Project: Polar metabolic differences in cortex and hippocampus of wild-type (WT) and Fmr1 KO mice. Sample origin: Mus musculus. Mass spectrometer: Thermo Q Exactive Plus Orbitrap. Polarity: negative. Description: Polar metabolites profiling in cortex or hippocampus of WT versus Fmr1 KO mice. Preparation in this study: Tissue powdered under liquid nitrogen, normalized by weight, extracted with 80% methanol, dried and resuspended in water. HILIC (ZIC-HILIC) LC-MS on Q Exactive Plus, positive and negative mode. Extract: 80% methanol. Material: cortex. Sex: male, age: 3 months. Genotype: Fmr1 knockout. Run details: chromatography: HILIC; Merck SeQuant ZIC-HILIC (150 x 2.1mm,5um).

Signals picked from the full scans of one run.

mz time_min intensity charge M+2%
207.138 1.78 5.3e4 - -
636.288 1.78 4.8e4 - -
267.197 1.78 4.4e4 - -
239.129 1.78 3.4e4 - -
256.101 1.78 3.3e4 - -
584.264 1.78 5.2e4 - -
241.181 1.78 5.1e4 - -
283.192 1.78 3.3e4 - -
233.118 1.80 2.9e5 1 -
211.133 1.80 1.4e5 - -
251.129 1.80 1.2e5 1 -
167.107 1.80 1.2e5 - -
478.294 1.80 9.4e4 - -
271.207 1.80 9.0e4 1 -
435.252 1.80 8.6e4 1 -
221.154 1.80 8.2e4 - -
584.358 1.80 8.1e4 - -
189.128 1.80 8.0e4 - -
724.359 1.80 4.8e4 - -
81.301 1.80 3.4e4 - -
123.019 1.80 3.4e4 - -
272.096 1.80 3.3e4 - -
644.503 1.81 5.8e4 - -
496.268 1.81 5.3e4 1 -
481.313 1.81 4.0e4 - -
414.214 1.81 3.9e4 - -
558.332 1.81 3.7e4 - -
253.144 1.83 2.0e5 1 -
721.681 1.83 2.0e5 3 -
209.154 1.83 1.6e5 - -
169.122 1.83 8.9e4 - -
80.337 1.83 8.7e4 - -
183.138 1.83 7.5e4 - -
187.133 1.83 5.9e4 - -
195.138 1.83 4.9e4 - -
223.134 1.83 4.7e4 - -
80.374 1.83 3.7e4 - -
267.160 1.83 3.4e4 - -
383.208 1.83 3.3e4 - -
249.113 1.85 1.6e5 1 -
557.329 1.85 1.5e5 - -
110.999 1.85 5.3e4 - -
191.107 1.85 5.3e4 - -
796.561 1.85 4.3e4 - -
155.070 1.85 4.0e4 - -
849.608 1.85 3.5e4 - -
409.236 1.86 2.2e5 - -
512.269 1.86 3.2e4 - -
149.008 1.88 6.4e4 - -
367.213 1.88 4.8e4 - -
183.102 1.88 3.6e4 - -
494.325 1.88 4.1e4 - -
165.040 1.90 2.3e5 - -
155.107 1.90 9.1e4 - -
202.090 1.90 5.9e4 - -
329.233 1.90 5.0e4 - -
87.007 1.90 4.6e4 - -
113.054 1.90 3.7e4 - -
127.075 1.90 3.4e4 - -
123.901 1.90 3.3e4 - -
259.112 1.90 3.5e5 1 -
349.002 1.90 5.5e4 - -
225.124 1.92 9.8e4 1 -
219.602 1.92 8.9e4 - -
153.091 1.92 7.0e4 - -
114.018 1.92 6.9e4 - -
201.113 1.92 6.6e4 - -
86.023 1.92 6.2e4 - -
189.077 1.92 5.7e4 - -
195.102 1.92 5.5e4 - -
221.081 1.92 5.1e4 - -
99.019 1.92 5.1e4 - -
90.026 1.92 4.9e4 - -
238.108 1.92 4.2e4 - -
257.139 1.92 3.6e4 - -
220.178 1.92 3.4e4 - -
440.211 1.93 1.4e5 1 -
512.655 1.95 7.3e4 2 -
227.128 1.95 6.6e4 - -
260.096 1.95 6.0e4 - -
127.112 1.95 5.4e4 - -
164.115 1.95 5.0e4 - -
199.006 1.95 4.2e4 - -
301.158 1.95 2.4e5 1 -
288.091 1.95 6.1e4 - -
258.080 1.95 4.4e4 - -
283.155 1.95 3.5e4 - -
163.075 1.97 3.7e5 - -
340.626 1.97 1.7e5 2 -
141.091 1.97 1.0e5 - -
185.117 1.97 7.4e4 - -
170.996 1.97 7.1e4 - -
169.086 1.97 6.9e4 - -
333.007 1.97 6.6e4 - -
298.669 1.97 4.9e4 - -
167.057 1.97 4.0e4 - -
343.131 1.97 3.9e4 - -
165.018 1.97 3.6e4 - -
137.060 1.97 3.5e4 - -
303.138 1.98 1.9e5 1 -
